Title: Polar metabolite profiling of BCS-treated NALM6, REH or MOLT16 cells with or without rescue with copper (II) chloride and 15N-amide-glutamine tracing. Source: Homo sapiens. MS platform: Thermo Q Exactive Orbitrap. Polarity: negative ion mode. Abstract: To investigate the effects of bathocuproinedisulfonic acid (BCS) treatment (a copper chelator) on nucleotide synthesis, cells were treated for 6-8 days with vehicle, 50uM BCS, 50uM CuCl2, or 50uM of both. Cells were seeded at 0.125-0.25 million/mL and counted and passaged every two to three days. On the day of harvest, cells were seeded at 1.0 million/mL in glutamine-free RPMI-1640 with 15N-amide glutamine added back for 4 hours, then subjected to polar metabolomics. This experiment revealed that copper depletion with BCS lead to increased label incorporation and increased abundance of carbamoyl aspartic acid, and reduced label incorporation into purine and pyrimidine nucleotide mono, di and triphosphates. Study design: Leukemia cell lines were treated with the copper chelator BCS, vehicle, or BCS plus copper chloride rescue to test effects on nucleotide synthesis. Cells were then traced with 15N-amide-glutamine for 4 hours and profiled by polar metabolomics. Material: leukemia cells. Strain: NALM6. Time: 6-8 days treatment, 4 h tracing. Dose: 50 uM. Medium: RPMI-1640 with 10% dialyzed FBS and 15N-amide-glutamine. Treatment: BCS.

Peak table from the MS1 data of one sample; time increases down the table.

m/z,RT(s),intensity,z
168.044,584,2.6e5,-
91.022,584,2.6e5,-
381.049,584,2.4e5,-
389.034,584,2.3e5,-
293.176,584,2.3e5,-
144.032,584,2.2e5,-
102.020,584,2.2e5,-
86.025,584,2.2e5,-
160.026,584,2.2e5,-
262.018,584,2.0e5,-
319.048,584,2.0e5,-
112.006,584,2.0e5,-
183.014,584,1.9e5,-
185.113,584,1.9e5,-
116.037,584,1.9e5,-
153.021,584,1.8e5,-
550.119,584,1.8e5,-
141.021,584,1.8e5,-
166.016,584,1.6e5,-
174.014,584,1.6e5,-
112.014,584,1.6e5,-
208.047,584,1.6e5,-
125.026,584,1.4e5,-
322.078,584,1.4e5,-
123.058,584,1.4e5,-
140.037,584,1.3e5,-
142.016,584,1.3e5,-
199.171,584,1.3e5,-
331.048,584,1.3e5,-
143.073,584,1.2e5,-
124.042,584,1.2e5,-
240.052,584,1.2e5,-
338.073,584,1.2e5,-
353.009,586,2.0e5,1
251.024,586,1.3e5,-
350.975,587,2.7e5,-
169.993,589,1.4e6,-
573.031,589,8.8e5,-
138.987,589,8.8e5,-
373.039,589,7.3e5,-
570.997,589,6.1e5,1
272.089,589,5.1e5,1
229.987,589,5.1e5,-
534.124,589,3.4e5,-
349.058,589,3.0e5,-
405.068,589,2.3e5,-
589.026,589,2.2e5,-
262.018,589,2.2e5,-
535.028,589,2.1e5,-
402.049,589,2.1e5,-
229.959,589,2.0e5,-
563.985,589,1.3e5,-
309.019,590,2.1e6,1
305.052,590,1.6e6,-
358.047,590,8.8e5,-
390.049,590,4.1e5,-
461.074,590,4.0e5,1
381.981,590,3.4e5,-
292.068,590,1.4e5,-
124.000,590,2.0e6,-
165.042,590,1.9e6,1
323.062,590,1.5e6,1
339.959,590,1.2e6,1
155.994,590,1.1e6,-
261.073,590,1.1e6,1
278.999,590,9.6e5,-
175.086,590,9.6e5,-
361.022,590,8.4e5,1
201.022,590,7.1e5,-
276.987,590,6.6e5,-
392.052,590,5.3e5,-
335.043,590,4.1e5,-
374.054,590,3.8e5,-
172.959,590,3.6e5,-
247.046,590,3.5e5,-
185.988,590,3.4e5,-
253.003,590,3.0e5,-
317.032,590,2.9e5,-
319.048,590,2.7e5,1
234.992,590,2.6e5,-
238.979,590,2.5e5,-
134.049,590,2.5e5,-
169.016,590,2.2e5,-
122.993,590,2.2e5,-
200.026,590,2.1e5,-
333.028,590,2.1e5,-
197.978,590,2.1e5,-
302.051,590,2.0e5,-
360.026,590,2.0e5,-
108.005,590,1.9e5,-
453.015,590,1.9e5,-
686.121,590,1.9e5,1
217.036,590,1.9e5,-
166.056,590,1.8e5,-
409.008,590,1.7e5,-
278.002,590,1.7e5,-
199.992,590,1.6e5,-
156.003,590,1.6e5,-
295.885,590,1.6e5,-
198.987,590,1.6e5,-
471.026,590,1.5e5,-
201.041,590,1.5e5,-
503.094,590,1.3e5,-
407.063,590,1.3e5,-
291.009,590,1.3e5,-
297.883,590,1.3e5,-
303.975,590,1.2e5,-
273.026,590,1.2e5,-
321.985,590,1.2e5,-
137.042,592,1.0e6,-
132.032,592,5.6e5,-
236.037,592,4.4e5,-
136.042,592,4.2e5,-
489.074,592,3.8e5,-
78.959,592,3.8e5,-
126.021,592,3.2e5,-
473.081,592,3.0e5,1
244.034,592,2.1e5,-
118.053,592,1.8e5,-
96.970,593,1.6e6,-
251.024,593,1.0e6,-
88.988,593,9.0e5,-
244.059,593,5.0e5,-
144.032,593,4.0e5,-
350.975,593,2.5e5,-
503.026,596,1.5e5,-
566.980,597,8.6e5,1
277.057,598,2.0e6,-
331.072,598,1.9e6,-
307.065,598,1.7e6,1
320.063,598,1.3e6,1
251.024,598,1.0e6,-
182.060,598,6.6e5,-
192.989,598,6.6e5,-
371.020,598,6.3e5,-
175.087,598,5.3e5,-
291.084,598,4.9e5,1
569.013,598,4.9e5,1
335.063,598,4.8e5,-
678.073,598,4.4e5,1
515.034,598,4.4e5,1
365.038,598,4.1e5,-
477.070,598,4.1e5,1
175.036,598,3.8e5,-
160.026,598,3.6e5,-
334.077,598,3.2e5,-
525.038,598,3.0e5,-
355.025,598,2.9e5,-
248.984,598,2.7e5,-
697.052,598,2.6e5,1
199.992,598,2.6e5,-
229.013,598,2.5e5,-
261.062,598,2.4e5,-
263.041,598,2.4e5,-
558.065,598,2.4e5,-
345.058,598,2.3e5,-
413.067,598,1.9e5,-
135.058,598,1.8e5,-
370.024,598,1.7e5,-
276.045,598,1.7e5,-
369.021,598,1.7e5,-
363.057,598,1.7e5,-
365.994,598,1.6e5,-
389.033,598,1.6e5,-
118.053,598,1.4e5,-
683.055,598,1.4e5,-
300.049,598,1.3e5,-
362.054,598,1.3e5,-
334.127,598,1.2e5,-
383.064,598,1.2e5,-
563.949,598,1.2e5,-
354.073,599,1.6e5,-
351.006,599,1.4e5,-
127.005,599,2.2e6,1
138.021,599,2.0e6,1
78.959,599,1.9e6,-
182.011,599,1.2e6,-
96.970,599,1.0e6,-
175.034,599,9.4e5,-
319.031,599,8.3e5,1
213.982,599,7.6e5,-
175.018,599,7.3e5,-
126.021,599,5.9e5,-
130.016,599,4.9e5,-
537.017,599,4.1e5,-
113.026,599,4.0e5,-
152.997,599,3.5e5,-
336.071,599,3.5e5,-
365.002,599,3.2e5,-
244.060,599,3.2e5,-
177.005,599,3.2e5,-
168.014,599,2.8e5,-
217.036,599,2.6e5,-
495.081,599,2.6e5,-
197.978,599,2.3e5,-
869.065,599,2.1e5,-
191.011,599,2.1e5,-
185.988,599,2.0e5,-
162.042,599,2.0e5,-
108.005,599,1.8e5,-
96.009,599,1.7e5,-
201.983,599,1.7e5,-
137.037,599,1.7e5,-
538.980,599,1.5e5,-
463.098,599,1.4e5,-
213.079,599,1.4e5,-
546.101,599,1.3e5,-
402.987,599,1.2e5,-
338.073,599,1.2e5,-
116.009,599,1.2e5,-
386.980,600,1.7e5,-
491.045,600,1.3e5,-
275.041,601,1.3e6,-
431.077,601,1.2e6,-
475.067,601,1.2e6,1
72.993,601,5.6e5,-
385.016,601,5.2e5,1
114.021,601,3.9e5,-
377.017,601,3.3e5,-
191.029,601,3.0e5,-
206.031,601,3.0e5,-
199.026,601,2.8e5,-
102.020,601,2.7e5,-
259.057,601,2.6e5,-
557.030,601,2.5e5,-
122.026,601,2.3e5,-
185.113,601,2.2e5,-
232.047,601,1.9e5,-
189.005,601,1.8e5,-
406.044,601,1.8e5,-
523.076,601,1.6e5,-
380.064,601,1.4e5,-
163.075,601,1.4e5,-
333.028,601,1.4e5,-
200.987,601,1.4e5,-
226.084,601,1.3e5,-
364.037,602,1.1e6,-
112.990,602,8.9e5,-
121.031,602,5.3e5,-
339.049,602,4.9e5,-
409.098,602,4.6e5,-
106.997,602,3.3e5,-
98.025,602,3.1e5,-
98.967,602,2.3e5,-
201.022,602,2.1e5,-
418.044,602,2.0e5,-
219.176,602,2.0e5,-
81.046,602,1.9e5,-
487.100,602,1.9e5,-
341.026,602,1.8e5,-
131.036,602,1.7e5,-
226.019,602,1.7e5,-
234.026,602,1.5e5,-
276.073,602,1.4e5,-
259.046,602,1.3e5,-
371.047,602,1.3e5,-
155.036,602,1.2e5,-
213.003,604,4.1e5,-
432.080,604,2.8e5,-
122.993,604,2.7e5,-
119.000,604,2.2e5,-
110.993,604,2.1e5,-
397.043,604,2.0e5,-
171.068,604,2.0e5,-
486.056,604,1.7e5,-
93.035,604,1.4e5,-
248.078,604,1.4e5,-
262.057,604,1.2e5,-
537.055,604,1.2e5,-
458.041,604,1.2e5,-
274.057,605,5.1e5,-
364.070,605,1.9e5,-
259.978,605,1.3e5,-
257.982,605,2.2e6,-
83.014,605,1.8e6,-
71.014,605,1.2e6,-
152.990,605,9.0e5,-
386.066,605,8.3e5,-
138.987,605,3.7e5,-
249.062,605,2.7e5,-
166.056,605,2.3e5,-
175.037,605,2.2e5,-
157.016,605,2.1e5,-
529.085,605,2.1e5,-
139.005,605,1.7e5,-
221.031,605,1.6e5,-
189.053,605,1.4e5,-
366.970,606,2.6e5,-
218.031,606,1.5e6,1
128.001,606,7.9e5,-
427.025,606,4.4e5,-
289.021,606,3.3e5,1
267.073,606,2.7e5,-
175.087,606,2.5e5,-
141.021,606,2.2e5,-
313.045,606,2.0e5,-
323.015,606,1.8e5,-
229.036,606,1.8e5,-
219.052,606,1.8e5,-
125.026,606,1.5e5,-
511.076,606,1.5e5,-
227.203,606,1.3e5,-
190.037,608,1.0e6,-
428.016,608,6.0e5,1
296.044,608,5.3e5,1
382.080,608,4.0e5,-
134.049,608,2.6e5,-
447.992,608,2.0e5,-
171.140,608,1.8e5,-
129.057,608,1.7e5,-
294.994,608,1.7e5,-
566.114,608,1.6e5,-
256.237,608,1.5e5,-
323.029,608,1.5e5,-
598.037,608,1.3e5,-
257.020,608,1.3e5,-
96.978,609,3.1e5,-
147.022,609,2.5e5,-
216.020,609,2.1e5,-
355.053,609,2.1e5,-
322.981,609,1.6e5,-
290.968,609,1.5e5,-
333.019,609,1.4e5,-
481.040,610,1.4e5,2
337.042,611,4.5e5,-
156.014,611,3.6e5,-
346.056,611,2.8e5,-
86.025,611,2.5e5,-
524.079,611,2.5e5,-
100.988,611,2.1e5,-
136.035,611,2.0e5,-
364.057,611,1.7e5,-
506.072,611,1.6e5,-
258.039,612,4.6e5,-
303.034,612,2.9e5,-
607.073,612,1.2e6,-
339.058,612,6.6e5,1
168.992,612,6.5e5,-
165.021,612,3.4e5,-
613.141,612,3.2e5,-
444.017,612,2.9e5,-
614.140,612,2.3e5,-
381.543,612,2.3e5,-
233.007,612,1.8e5,-
391.089,612,1.8e5,-
359.062,612,1.8e5,-
436.054,612,1.7e5,-
232.946,612,1.5e5,-
380.049,612,1.4e5,-
365.054,613,5.8e5,-
387.068,613,2.5e5,-
73.030,614,1.0e6,-
129.016,614,8.0e5,-
279.940,614,7.1e5,-
129.060,614,5.0e5,-
209.040,614,4.4e5,-
209.111,614,2.1e5,-
245.031,614,2.1e5,-
380.033,614,2.0e5,-
584.124,614,1.8e5,-
615.138,614,1.5e5,-
382.068,614,1.4e5,-
473.080,614,1.3e5,-
313.004,614,1.2e5,-
235.027,614,1.2e5,-
606.075,615,1.1e6,-
608.073,615,4.1e5,-
302.534,615,2.8e5,-
409.016,615,2.0e5,-
88.012,615,1.7e6,-
191.012,615,1.3e6,-
191.009,615,6.1e5,-
461.025,615,4.4e5,-
265.057,615,2.9e5,-
505.032,615,2.5e5,-
186.954,615,2.2e5,-
423.057,615,1.8e5,-
233.155,615,1.8e5,-
615.055,615,1.7e5,-
291.073,615,1.4e5,-
600.075,615,1.3e5,-
303.533,615,1.3e5,-
655.059,615,1.3e5,-
359.003,615,1.3e5,-
400.844,615,1.2e5,-
495.081,615,1.2e5,-
295.067,615,1.2e5,-
381.033,615,1.2e5,-
379.029,616,1.7e6,-
253.051,616,3.6e5,-
419.039,616,1.5e5,-
143.000,617,8.3e5,-
190.952,617,7.9e5,-
275.014,617,4.2e5,-
439.014,617,2.8e5,-
333.019,617,1.6e5,-
140.984,617,1.6e5,-
93.035,617,1.6e5,-
583.026,617,1.5e5,-
403.062,618,1.7e6,-
